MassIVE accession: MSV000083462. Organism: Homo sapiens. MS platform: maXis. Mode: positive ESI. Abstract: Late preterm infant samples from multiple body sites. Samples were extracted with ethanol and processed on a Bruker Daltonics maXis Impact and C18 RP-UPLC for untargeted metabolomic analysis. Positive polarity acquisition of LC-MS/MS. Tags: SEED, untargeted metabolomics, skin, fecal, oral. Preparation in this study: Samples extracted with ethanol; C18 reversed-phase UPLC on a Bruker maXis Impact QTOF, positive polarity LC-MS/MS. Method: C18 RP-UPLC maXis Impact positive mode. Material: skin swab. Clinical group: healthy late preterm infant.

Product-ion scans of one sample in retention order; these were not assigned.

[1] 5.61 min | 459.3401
145.106 4
456.276 5
457.253 5
457.322 10
459.339 100

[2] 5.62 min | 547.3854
105.035 3
233.085 10
261.112 4
337.113 66
338.110 8
349.244 3
431.289 10
433.303 15
475.311 5
489.320 4
491.349 7
527.345 4
544.343 4
545.360 24
547.388 100

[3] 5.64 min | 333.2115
105.035 23
106.037 2
149.063 100
150.067 13
197.017 2
215.032 3
333.213 3

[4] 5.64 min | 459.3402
457.268 5
457.321 14
459.339 100

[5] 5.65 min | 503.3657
485.311 4
487.347 6
501.303 6
501.352 15
503.366 100

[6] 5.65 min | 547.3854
193.122 4
233.081 6
337.111 60
338.113 7
351.196 4
431.258 3
431.289 6
432.290 4
433.300 14
434.315 3
471.325 3
475.311 5
489.330 7
511.212 4
545.301 6
545.355 27
547.389 100

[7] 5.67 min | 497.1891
105.072 2
125.097 2
149.066 3
177.117 3
233.085 27
234.087 4
351.193 3
381.103 31
382.103 6
450.366 3
495.300 3
497.189 100

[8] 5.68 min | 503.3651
215.024 4
345.213 5
369.203 6
389.242 5
501.283 6
501.326 12
503.363 100

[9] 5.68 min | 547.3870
233.084 11
233.120 4
335.228 12
337.112 64
338.115 11
345.210 4
351.198 4
367.177 4
407.059 3
431.287 11
433.302 14
545.283 7
545.359 29
547.388 100

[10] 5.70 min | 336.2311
149.062 47
150.065 14
195.105 22
197.019 15
247.092 21
308.266 24
336.230 100

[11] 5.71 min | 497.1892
129.055 4
133.091 3
167.074 4
193.124 4
233.082 21
261.116 4
277.075 13
351.196 4
381.102 16
382.104 4
497.189 100

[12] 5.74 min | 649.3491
333.213 3
335.227 28
336.231 8
337.112 100
337.243 3
338.115 17
647.276 7

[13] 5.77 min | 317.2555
93.074 2
95.088 3
97.066 7
105.035 31
109.067 10
110.071 2
119.088 4
121.104 2
123.083 3
145.103 2
149.063 100
150.066 10
299.247 2

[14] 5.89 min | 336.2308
149.066 21
150.071 15
195.106 32
215.027 18
217.081 12
229.082 15
247.091 34
276.239 14
294.252 46
295.253 13
336.229 100

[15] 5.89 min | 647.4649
335.227 100
336.231 19
337.113 27
337.241 11
338.117 3

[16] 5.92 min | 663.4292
229.081 12
230.080 2
231.092 5
243.096 3
247.091 23
248.093 4
261.109 7
269.113 5
273.107 2
285.109 3
287.122 3
303.122 2
333.184 4
335.227 12
336.231 2
337.114 4
347.169 2
349.204 3
351.193 28
352.201 6
353.208 17
354.183 2
354.213 5
357.210 3
365.171 5
367.190 4
369.203 100
370.206 19
371.220 31
372.223 4
383.185 2
387.215 24
388.219 9
389.227 4
661.278 3
663.431 19

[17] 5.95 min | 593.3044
131.050 8
133.067 18
211.082 21
221.104 8
223.083 38
225.093 12
237.096 11
239.077 37
240.081 8
241.091 15
247.082 11
264.152 11
265.094 13
267.111 8
279.144 17
280.152 11
293.123 22
295.141 9
309.117 8
311.135 29
312.137 8
331.136 10
335.225 16
337.105 11
369.205 10
398.201 20
399.171 9
399.199 10
400.214 16
402.185 10
575.292 100
576.293 39
577.302 10
590.410 11
591.292 12
591.424 60

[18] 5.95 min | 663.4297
211.066 3
229.082 12
231.093 7
243.097 3
247.090 28
248.095 3
261.107 7
287.123 4
333.180 3
335.227 10
337.113 4
349.209 4
351.195 27
352.198 6
353.205 9
357.210 2
365.171 3
367.186 3
369.204 100
370.207 19
371.219 17
372.215 2
387.215 29
388.217 7
663.428 25

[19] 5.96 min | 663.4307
211.071 4
213.086 4
229.080 16
231.095 9
243.096 4
247.091 30
248.095 3
261.108 8
269.113 3
285.109 2
287.120 3
333.182 4
335.227 9
337.112 4
349.210 2
351.194 30
352.199 7
353.210 8
365.174 3
367.189 5
369.131 2
369.204 100
370.207 18
371.217 19
387.214 24
388.220 6
389.227 3
663.428 17

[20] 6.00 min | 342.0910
77.038 3
95.050 5
105.035 100
106.038 10
149.063 75
150.068 8
150.988 15
151.989 2
153.995 2
163.080 11
164.998 2
168.998 8
177.002 5
194.979 6
195.015 13
212.990 21
220.996 4
231.000 6
233.001 3
237.008 2
239.006 27
240.011 3
257.018 3
265.020 8
267.016 2
283.033 27
284.033 3

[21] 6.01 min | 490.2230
105.035 28
106.039 2
149.063 49
150.066 4
179.006 3
197.017 5
215.028 8
267.061 6
273.084 3
285.072 7
334.104 100
335.107 9
345.072 3
371.090 11
372.092 2
389.100 8
475.118 27
476.122 7

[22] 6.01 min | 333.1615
105.035 32
106.039 3
149.063 100
150.067 11
179.006 4
197.017 7
215.028 10

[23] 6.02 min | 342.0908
77.039 2
95.051 6
105.036 100
106.039 8
149.063 69
150.067 6
150.987 19
151.992 2
153.996 2
163.079 11
168.999 11
177.003 4
194.980 3
195.015 10
211.995 2
212.989 23
213.989 2
220.994 4
226.992 3
231.000 7
232.999 2
237.010 2
239.005 21
257.017 2
265.013 6
267.019 2
283.034 23
284.036 3
285.035 3

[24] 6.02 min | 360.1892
105.036 28
106.038 3
120.093 3
149.063 100
150.065 8
163.079 12

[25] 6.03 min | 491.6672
105.035 30
106.040 2
149.063 55
150.066 6
179.006 4
197.017 6
215.028 9
267.060 6
273.084 3
285.071 9
334.104 100
335.107 12
336.102 3
345.072 3
371.089 13
372.092 3
389.101 9
475.118 29
476.121 8

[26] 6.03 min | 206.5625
56.968 6
77.040 8
95.050 17
105.036 100
106.041 6
117.003 9
150.985 12
160.993 23
169.001 6
179.005 56
180.006 6
197.018 82

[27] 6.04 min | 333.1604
105.036 33
106.039 3
149.063 100
150.067 11
179.006 5
197.017 7
215.028 11

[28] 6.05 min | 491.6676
105.035 36
106.038 3
149.063 62
150.067 7
179.006 3
197.017 8
215.028 12
267.061 7
273.084 2
285.071 9
334.104 100
335.108 13
336.100 3
345.073 4
371.090 12
372.094 3
389.100 10
475.119 30
476.120 9

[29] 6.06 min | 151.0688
77.039 20
78.042 3
95.050 32
96.054 3
105.037 100
106.040 16
149.063 20

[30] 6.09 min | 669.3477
149.062 2
337.112 2
353.086 5
355.225 12
356.229 2
369.205 4
371.218 4
373.236 100
374.238 20
375.238 2
391.246 30
392.249 7
669.346 16

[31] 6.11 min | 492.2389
105.035 27
149.063 48
150.066 5
179.005 3
197.017 6
215.029 9
267.061 5
285.072 7
334.104 100
335.107 10
336.101 3
345.072 3
371.090 12
372.095 2
389.101 8
475.119 27
476.120 9

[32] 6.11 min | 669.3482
149.064 2
334.105 2
337.113 3
353.087 12
355.224 14
356.229 2
369.205 3
371.220 7
372.227 2
373.236 100
374.238 20
375.241 3
391.246 30
392.248 6
669.347 21

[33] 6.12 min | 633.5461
149.026 2
149.064 100
150.065 10
245.234 2
263.245 6
281.254 11
283.035 2
299.265 10
315.130 3
318.312 3
319.232 4
321.137 3
334.105 8
337.112 25
338.116 6

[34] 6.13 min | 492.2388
105.036 39
106.040 3
149.063 57
150.067 7
160.994 2
179.005 4
197.017 6
215.028 10
267.061 7
273.084 3
285.071 8
334.104 100
335.107 10
336.101 3
345.070 4
371.090 11
372.095 2
389.100 8
390.102 2
475.119 27
476.121 8

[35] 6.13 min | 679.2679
149.065 2
337.059 3
337.113 54
338.118 8
361.243 2
365.145 100
366.147 24
367.153 3
367.224 2
677.459 3

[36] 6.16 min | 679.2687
337.113 58
338.116 11
339.119 3
365.145 100
366.148 25
367.151 3
367.221 2
677.456 2

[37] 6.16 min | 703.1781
149.063 7
215.028 5
267.063 4
285.068 7
337.114 8
365.146 7
369.209 7
371.101 3
371.215 3
387.171 3
387.218 3
387.265 3
389.056 15
389.204 3
389.280 3
390.064 3
391.053 5
391.161 3
391.220 4
391.248 4
393.275 2
407.067 100
408.071 16
409.063 33
410.070 6
425.083 2
667.322 3
701.419 3

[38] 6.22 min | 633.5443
109.104 12
111.121 9
123.119 8
125.136 6
137.099 10
137.137 7
141.129 11
147.122 6
149.064 17
153.131 6
155.147 20
165.132 6
167.146 6
179.147 8
179.185 7
187.137 7
235.248 6
245.234 21
253.260 24
263.243 35
264.246 8
279.238 33
281.255 68
282.256 14
297.253 12
299.266 100
300.269 15
317.277 8
319.229 10
337.114 49
337.243 17
338.113 9
339.258 14
365.145 9
373.234 14
631.282 25

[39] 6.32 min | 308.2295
80.051 4
93.071 4
97.103 4
105.036 4
109.103 3
117.068 3
119.088 3
122.063 5
123.065 3
125.097 7
131.086 3
133.101 2
135.084 4
138.130 5
149.102 3
164.111 100
165.113 9
174.133 4
178.126 2
192.102 2
192.143 72
193.142 9
210.154 4
262.224 10
290.217 12
291.221 5
293.217 6

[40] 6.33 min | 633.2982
149.064 3
261.108 3
261.228 2
279.234 2
281.254 3
299.264 4
317.214 3
320.146 14
321.210 2
337.113 15
351.130 2
365.139 4
392.157 2
474.699 3
615.288 2
630.254 2
630.403 2
631.276 12
631.368 3
631.425 4
633.298 100
